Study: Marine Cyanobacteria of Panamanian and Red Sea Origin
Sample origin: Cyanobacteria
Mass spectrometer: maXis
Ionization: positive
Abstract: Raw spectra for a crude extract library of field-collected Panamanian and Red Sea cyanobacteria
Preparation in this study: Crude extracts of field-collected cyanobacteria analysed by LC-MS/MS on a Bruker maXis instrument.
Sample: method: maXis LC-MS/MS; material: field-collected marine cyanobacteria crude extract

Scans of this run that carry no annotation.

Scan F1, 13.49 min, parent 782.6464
50-100%: [778.552, 780.633]
20-50%: [764.640, 779.553, 780.558, 782.646]
5-20%: [104.111, 122.098, 132.102, 150.053, 163.164, 236.150, 427.380, 485.410, 495.295, 497.305, 498.325, 498.379, 499.376, 500.392, 502.407, 503.416, 514.388, 515.409, 516.391, 523.299, 523.339, 524.325, 626.498, 765.650, 766.640, 778.655, 779.653, 780.404]
0-5%: [237.151, 522.313]

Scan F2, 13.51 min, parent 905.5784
50-100%: [627.280, 905.576]
20-50%: [567.258, 626.273, 628.281]
5-20%: [568.264, 569.254, 593.266, 624.270, 625.276, 629.282, 901.654, 902.660, 903.570, 903.665]
0-5%: [494.219, 519.241, 549.252, 551.249, 553.277, 563.289, 565.235, 565.281, 566.242, 582.251, 591.258, 592.258, 595.272, 607.250, 609.274, 610.280, 623.247, 629.217, 647.437, 901.564, 902.559]

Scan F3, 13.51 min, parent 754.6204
50-100%: [754.619]
20-50%: [752.643]
5-20%: [104.106, 132.101, 236.149, 311.256, 339.289, 380.317, 470.381, 474.377, 488.400, 490.371, 498.378, 500.390, 502.414, 516.385, 575.493, 750.685, 751.528, 751.653, 752.429, 752.531]
0-5%: [121.103, 337.269, 381.316, 410.330, 476.382, 489.400, 491.367, 496.397, 497.276, 497.312, 501.411, 645.980, 654.622, 667.631]

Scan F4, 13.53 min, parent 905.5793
50-100%: [567.259, 627.281, 905.577]
20-50%: [568.263, 626.272, 628.282]
5-20%: [569.264, 591.259, 592.266, 593.273, 624.266, 625.260, 629.288, 901.660, 902.667, 903.562, 903.609]
0-5%: [299.058, 359.030, 415.042, 507.243, 520.241, 537.246, 540.251, 565.239, 590.256, 594.279, 595.256, 596.259, 609.265, 610.277, 623.259, 630.287, 887.558, 901.551, 902.554]

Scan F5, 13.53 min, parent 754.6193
50-100%: [754.619]
20-50%: [752.638]
5-20%: [104.107, 144.101, 162.114, 236.150, 380.315, 408.341, 474.375, 488.400, 490.374, 516.391, 711.366, 751.529, 751.651, 752.535]
0-5%: [132.101, 165.108, 211.117, 237.152, 311.254, 311.299, 381.328, 439.386, 456.369, 495.323, 498.320, 498.387, 500.393, 501.396, 503.426, 515.427, 710.376, 736.593, 737.617, 750.601]

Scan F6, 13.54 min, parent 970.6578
50-100%: [970.660]
5-20%: [351.102, 382.161, 418.187, 419.180, 549.240, 607.243, 609.273, 610.269, 634.678, 799.518, 887.588, 910.634, 911.659, 966.639, 967.650, 968.656]
0-5%: [122.094, 207.074, 308.157, 352.105, 354.165, 355.173, 372.182, 383.169, 401.176, 591.249, 628.277, 652.312, 694.331, 800.516, 802.543, 851.614, 859.531, 966.726, 966.790]

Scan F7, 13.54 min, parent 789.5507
50-100%: [789.544]
20-50%: [786.587, 787.585]
5-20%: [128.107, 279.085, 280.086, 311.214, 317.898, 382.272, 409.211, 483.331, 512.389, 565.297, 677.420, 678.409, 678.464, 729.528]
0-5%: [235.091, 503.247, 516.396, 548.389, 549.381, 673.495, 675.467, 679.434, 680.441, 731.530, 786.716]

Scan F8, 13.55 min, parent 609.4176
50-100%: [609.416]
5-20%: [97.070, 369.210, 606.413, 606.545, 607.486, 607.568]
0-5%: [299.062, 607.430, 607.527]

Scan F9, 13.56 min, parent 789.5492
50-100%: [789.550]
5-20%: [279.091, 617.400, 677.422, 786.583, 787.593]
0-5%: [122.094, 128.110, 205.082, 232.126, 235.098, 250.128, 319.090, 348.184, 352.293, 353.152, 355.073, 393.148, 407.239, 474.382, 503.237, 505.274, 506.274, 517.354, 518.382, 548.392, 561.340, 618.409, 657.943, 674.455, 675.477, 730.517, 785.591, 785.662, 786.522, 787.322]

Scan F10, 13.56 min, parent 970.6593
50-100%: [970.658]
20-50%: [418.182]
5-20%: [307.119, 372.186, 400.173, 419.186, 609.271, 650.279, 705.398, 887.585, 910.637, 911.653, 912.643, 966.703, 967.638, 968.618, 968.653]
0-5%: [326.167, 333.100, 354.155, 355.172, 425.183, 584.239, 655.276, 694.289, 695.317, 771.509, 798.508, 801.537, 914.713, 929.594]

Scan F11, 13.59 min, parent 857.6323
50-100%: [857.629]
20-50%: [503.244]
5-20%: [338.164, 504.241, 583.242, 812.503, 814.510, 853.646, 854.658, 855.575, 855.663]
0-5%: [236.150, 498.383, 519.239, 520.253, 551.274, 565.233, 585.465, 854.537, 854.595, 855.516]

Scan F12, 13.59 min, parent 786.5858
50-100%: [279.085, 617.399, 729.524, 786.581]
20-50%: [217.086, 235.096, 261.075, 297.100, 505.273, 674.455, 677.428, 678.425, 730.529, 783.659, 784.582]
5-20%: [153.047, 161.097, 189.093, 206.086, 207.100, 233.081, 236.146, 242.131, 280.092, 307.209, 547.279, 565.298, 566.293, 596.416, 618.394, 672.443, 673.453, 675.463, 765.641, 766.640, 782.650]

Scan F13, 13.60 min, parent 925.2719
50-100%: [355.069, 371.100, 445.119]
20-50%: [223.061, 285.009, 299.065, 356.070, 359.026, 372.102, 429.088]
5-20%: [224.064, 225.043, 267.002, 281.051, 282.048, 297.082, 300.062, 341.018, 357.066, 358.066, 360.025, 373.097, 374.093, 415.034, 430.091, 431.090, 446.121, 447.110, 448.117, 519.139, 890.223, 891.229, 892.215, 921.648, 922.022, 925.269]

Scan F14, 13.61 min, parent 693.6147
50-100%: [691.510, 693.613]
20-50%: [236.152, 380.317, 456.369, 460.368, 461.370, 472.366, 474.379]
5-20%: [130.085, 144.099, 146.115, 162.115, 237.104, 237.161, 265.256, 311.289, 322.295, 350.266, 351.274, 352.285, 353.295, 381.320, 433.300, 439.381, 442.354, 454.351, 457.369, 462.372, 473.377, 579.384, 580.383, 663.891, 689.637, 690.490, 691.361]

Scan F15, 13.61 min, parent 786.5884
50-100%: [279.086, 729.524, 786.585]
20-50%: [235.094, 297.096, 617.404, 677.426, 730.522]
5-20%: [187.075, 189.091, 205.085, 207.103, 217.090, 233.080, 251.095, 261.076, 280.090, 298.099, 305.170, 353.163, 498.380, 505.276, 561.341, 562.332, 565.299, 618.403, 673.450, 674.465, 675.457, 678.424, 731.531, 764.631, 765.660, 782.639, 783.642, 784.570]

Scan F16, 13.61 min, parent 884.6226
50-100%: [884.626]
20-50%: [299.061, 355.068, 429.088, 609.266]
5-20%: [122.095, 147.069, 217.106, 222.081, 225.042, 239.094, 281.049, 300.060, 301.162, 303.182, 341.015, 346.175, 356.069, 359.028, 374.161, 375.164, 400.985, 531.242, 532.245, 549.260, 550.241, 559.233, 591.258, 592.263, 607.290, 608.262, 772.503, 824.594, 869.534, 881.521, 882.522]

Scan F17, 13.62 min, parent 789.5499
50-100%: [789.547]
20-50%: [279.086]
5-20%: [207.099, 233.082, 235.096, 261.077, 280.087, 297.096, 348.178, 505.277, 617.400, 618.404, 677.420, 729.526, 730.530, 786.582, 787.615]
0-5%: [187.074, 189.090, 205.084, 208.104, 217.088, 218.089, 234.084, 249.105, 251.090, 262.082, 298.097, 317.171, 353.160, 422.218, 565.294, 673.460, 674.459, 678.426, 731.526]

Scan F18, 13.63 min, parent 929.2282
50-100%: [929.222]
20-50%: [355.069, 356.066, 371.101]
5-20%: [223.062, 281.050, 285.009, 287.008, 299.061, 300.062, 341.016, 357.068, 358.067, 359.026, 359.060, 360.027, 361.026, 372.102, 373.097, 429.089, 431.086, 445.117, 446.120, 447.114, 891.229, 925.267, 926.263, 927.266]
0-5%: [224.064, 266.997, 283.051, 297.079, 301.059, 342.018, 374.092, 430.090]

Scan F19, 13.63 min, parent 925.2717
50-100%: [355.070, 371.100]
20-50%: [223.062, 281.049, 285.009, 299.060, 341.017, 356.070, 357.067, 359.028, 372.101, 373.097, 429.089, 445.117, 925.269]
5-20%: [147.063, 149.044, 225.041, 266.998, 286.007, 297.080, 300.061, 301.060, 342.020, 343.014, 358.066, 360.030, 361.024, 430.090, 431.088, 446.118, 447.117, 519.133, 520.141, 889.229, 891.229]

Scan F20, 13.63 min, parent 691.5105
50-100%: [691.507]
20-50%: [689.488]
5-20%: [236.147, 336.314, 350.264, 352.284, 353.284, 380.314, 381.322, 398.323, 439.387, 440.391, 456.369, 458.339, 460.362, 467.259, 472.361, 577.372, 579.384, 580.398, 593.549, 687.535, 688.529, 689.433]
0-5%: [337.117, 400.252, 409.339, 449.244, 457.369, 465.230, 688.470]

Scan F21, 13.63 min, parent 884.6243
50-100%: [355.070, 884.620]
20-50%: [299.063, 359.032, 374.158, 429.089, 591.256, 881.517, 882.513]
5-20%: [149.042, 167.056, 221.084, 225.042, 239.091, 266.994, 281.051, 282.047, 285.009, 295.113, 328.154, 341.013, 346.160, 356.071, 373.079, 375.159, 548.256, 549.246, 559.235, 567.253, 592.261, 608.261, 609.270, 610.271, 611.280, 825.596, 869.573]

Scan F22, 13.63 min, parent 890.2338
50-100%: [355.069, 429.087, 430.089]
20-50%: [221.080, 281.049, 282.050, 299.059, 300.064, 341.016, 356.073, 357.065, 359.028, 360.029, 431.087, 591.256, 609.266, 887.567, 888.580]
5-20%: [149.046, 207.033, 225.042, 239.094, 240.098, 301.054, 361.022, 415.035, 419.996, 432.085, 503.105, 607.292, 608.251, 610.272, 870.556, 886.596, 887.659, 888.644]

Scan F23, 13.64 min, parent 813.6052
50-100%: [813.602]
5-20%: [118.125, 146.118, 151.117, 175.142, 279.080, 283.264, 311.299, 479.341, 534.270, 535.271, 536.267, 676.973, 706.527, 809.511, 809.627, 810.677, 810.738, 811.665]

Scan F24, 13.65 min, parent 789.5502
50-100%: [789.548]
20-50%: [279.086]
5-20%: [207.101, 235.096, 251.092, 297.098, 617.400, 677.421, 678.423, 729.528, 730.528, 786.586, 787.619]
0-5%: [189.089, 195.066, 208.108, 215.071, 217.084, 233.078, 261.074, 280.091, 281.098, 298.101, 305.169, 317.172, 335.147, 353.158, 393.152, 505.276, 562.338, 565.304, 618.399, 619.408, 673.466, 679.434, 731.534]

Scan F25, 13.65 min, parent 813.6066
50-100%: [813.606]
5-20%: [115.078, 534.255, 537.294, 674.386, 810.629, 811.522]
0-5%: [146.118, 279.079, 283.206, 443.333, 535.271, 536.269, 810.683, 811.654]

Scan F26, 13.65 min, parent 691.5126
50-100%: [689.494, 691.511]
20-50%: [352.281, 460.361, 579.386]
5-20%: [111.947, 116.068, 144.100, 146.119, 162.115, 218.129, 236.148, 336.328, 350.264, 366.298, 380.318, 381.319, 409.349, 411.358, 439.390, 454.348, 456.367, 458.346, 466.256, 467.268, 472.362, 474.373, 577.366, 580.390, 687.450, 688.520, 689.303, 689.411]
0-5%: [265.258, 687.526, 688.617]

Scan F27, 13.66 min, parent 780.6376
50-100%: [778.654, 780.634]
20-50%: [764.639]
5-20%: [104.108, 207.098, 233.081, 236.152, 244.135, 251.089, 252.141, 279.087, 301.080, 353.154, 406.337, 407.335, 465.404, 490.373, 498.375, 500.403, 501.395, 502.407, 503.406, 514.402, 516.387, 562.322, 595.411, 672.443, 708.540, 763.568, 765.642, 777.408, 777.497, 777.553, 777.659, 778.578, 778.749]

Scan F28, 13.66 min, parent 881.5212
50-100%: [374.156, 609.271, 878.627]
20-50%: [284.168, 302.166, 328.154, 448.234, 549.251, 600.354, 608.263, 610.272, 712.467, 768.546, 824.594, 877.626, 879.598, 879.650, 881.517]
5-20%: [159.873, 221.075, 282.147, 300.168, 346.168, 380.315, 409.235, 501.309, 548.869, 550.249, 595.424, 607.285, 629.387, 713.482, 772.506, 773.500, 825.600, 879.450]

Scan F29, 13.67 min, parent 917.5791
50-100%: [551.266, 552.274, 917.583]
5-20%: [146.118, 289.125, 551.666, 553.274, 554.255, 582.255, 606.242, 607.250, 608.261, 638.255, 639.285, 640.283, 641.321, 655.944, 830.567, 831.573, 914.606, 915.579, 915.747]
0-5%: [209.016, 296.191, 322.236, 355.076, 371.161, 479.237, 520.231, 548.258, 563.253, 579.253, 641.262, 832.577, 914.126, 915.308]

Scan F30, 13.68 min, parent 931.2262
50-100%: [929.232, 931.226]
5-20%: [111.078, 151.081, 164.122, 164.156, 222.093, 268.994, 299.059, 302.054, 343.014, 355.075, 356.067, 359.036, 372.101, 373.104, 375.087, 429.100, 445.116, 447.117, 573.246, 591.276, 593.274, 609.268, 610.269, 633.296, 650.125, 651.289, 652.288, 652.326, 653.272, 927.569, 927.616, 928.581, 928.726, 929.594]

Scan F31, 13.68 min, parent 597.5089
50-100%: [597.509]
5-20%: [122.097, 165.131, 217.156, 266.999, 339.287, 491.362, 594.522, 595.382, 595.532]
0-5%: [119.084, 121.100, 139.113, 151.108, 311.291, 312.323, 313.269, 483.462, 552.427, 595.492]

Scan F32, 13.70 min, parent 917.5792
50-100%: [551.265, 552.269, 917.578]
20-50%: [553.270, 639.278]
5-20%: [146.115, 299.061, 359.032, 479.249, 505.229, 548.258, 549.247, 550.245, 554.257, 578.249, 579.257, 582.244, 607.251, 609.232, 636.284, 638.268, 638.307, 640.281, 641.261, 830.565, 831.576, 832.582, 914.567, 915.688]
0-5%: [533.249, 561.271, 581.251, 606.245, 758.680, 914.689, 915.573]

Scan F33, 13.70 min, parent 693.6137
50-100%: [236.148, 380.317, 472.359, 691.513, 693.612]
20-50%: [458.354, 460.365, 474.381, 690.496]
5-20%: [109.095, 116.067, 124.118, 129.135, 130.123, 144.100, 200.134, 334.292, 350.271, 381.319, 394.328, 439.452, 440.397, 442.349, 454.353, 456.362, 459.357, 461.370, 467.254, 473.364, 475.385, 535.471, 578.378, 579.390, 580.388, 689.516, 691.596]

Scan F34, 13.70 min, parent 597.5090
50-100%: [597.507]
5-20%: [169.105, 319.216, 347.252, 482.466, 594.522, 594.595, 595.301, 595.524]
0-5%: [313.267, 595.391]

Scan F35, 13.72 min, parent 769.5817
50-100%: [769.577]
20-50%: [766.651]
5-20%: [104.107, 236.149, 252.142, 488.401, 500.386, 502.406, 765.541, 767.658]
0-5%: [100.080, 132.102, 162.111, 233.076, 262.073, 279.085, 280.094, 297.092, 353.156, 409.213, 424.265, 457.347, 465.287, 489.404, 490.360, 491.390, 501.394, 504.383, 520.352, 555.406, 577.510, 595.401, 710.553, 752.626, 765.602, 766.539]

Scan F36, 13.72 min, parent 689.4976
50-100%: [689.494]
20-50%: [380.316, 465.244, 577.363]
5-20%: [116.068, 146.117, 213.086, 350.256, 363.315, 381.314, 439.381, 456.370, 466.250, 579.384, 579.429, 580.380, 686.390, 686.525, 686.576, 687.507, 687.577]

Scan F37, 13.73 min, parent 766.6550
50-100%: [764.645, 766.649]
20-50%: [500.394, 762.675, 763.591, 763.650]
5-20%: [121.107, 187.097, 227.204, 230.148, 236.153, 252.142, 279.086, 290.142, 336.887, 350.204, 360.388, 377.291, 406.333, 465.286, 486.403, 490.406, 501.400, 502.409, 503.425, 514.362, 514.407, 516.407, 650.607, 707.551, 708.550, 762.586, 763.505, 763.872, 764.487, 764.548]

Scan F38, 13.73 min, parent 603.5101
50-100%: [601.477]
20-50%: [319.226, 321.233, 601.388]
5-20%: [310.312, 320.232, 322.243, 374.325, 600.410, 600.471, 601.546]

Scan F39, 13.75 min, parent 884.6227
50-100%: [533.255, 593.275, 884.623]
20-50%: [592.270, 594.280, 867.545]
5-20%: [118.091, 145.064, 300.155, 329.155, 330.168, 374.155, 392.202, 534.256, 535.264, 549.247, 591.263, 593.363, 595.275, 595.333, 596.276, 606.283, 607.284, 608.277, 609.275, 612.311, 629.406, 773.514, 824.608, 825.601, 828.572, 868.549, 869.557, 870.545, 871.565, 882.725]

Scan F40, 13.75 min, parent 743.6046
50-100%: [406.335, 743.606]
20-50%: [407.340, 465.403, 739.623, 740.643, 741.641]
5-20%: [116.070, 144.105, 161.135, 236.148, 291.265, 300.057, 365.283, 415.036, 424.336, 425.344, 429.096, 461.337, 474.375, 475.386, 488.400, 489.347, 503.108, 652.916, 684.547, 685.543, 706.585, 739.534, 741.371, 741.589]
